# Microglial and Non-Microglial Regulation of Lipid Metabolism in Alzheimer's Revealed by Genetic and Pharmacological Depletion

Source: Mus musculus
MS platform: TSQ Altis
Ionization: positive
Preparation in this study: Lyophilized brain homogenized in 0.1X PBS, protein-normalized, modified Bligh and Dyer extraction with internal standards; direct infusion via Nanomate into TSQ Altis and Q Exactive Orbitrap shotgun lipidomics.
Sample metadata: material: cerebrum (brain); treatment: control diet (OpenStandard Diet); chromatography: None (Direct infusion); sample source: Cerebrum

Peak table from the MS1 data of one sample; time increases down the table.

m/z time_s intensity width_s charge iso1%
687.4 4 6.2e4 6 - -
769.4 4 4.7e4 6 - -
613.1 5 1.4e6 7 - -
592.8 5 1.6e5 13 - -
741.0 5 4.1e4 3 - -
604.0 6 1.3e5 7 - -
506.5 6 1.1e5 8 - -
726.8 6 6.6e4 7 - -
534.7 7 4.2e5 8 - -
772.6 7 4.1e4 4 - -
561.6 8 3.6e5 8 - -
655.7 8 1.8e5 8 - -
558.3 8 1.3e5 7 - -
820.6 8 5.6e4 4 - -
586.8 9 1.5e5 7 - -
642.7 9 9.9e4 5 - -
502.8 9 8.3e4 7 - -
601.8 9 6.6e4 11 - -
605.0 10 3.5e5 6 - -
528.0 10 3.0e5 7 - -
716.9 10 9.6e4 8 - -
512.4 10 6.9e4 12 - -
664.6 10 4.0e4 13 - -
646.1 10 3.1e4 3 - -
654.7 10 7.5e4 7 - -
713.6 10 4.6e4 3 - -
600.7 12 1.3e5 8 - -
483.9 12 1.2e5 10 - -
631.8 12 7.3e4 4 - -
750.5 13 3.5e4 4 - -
769.1 16 3.7e4 7 - -
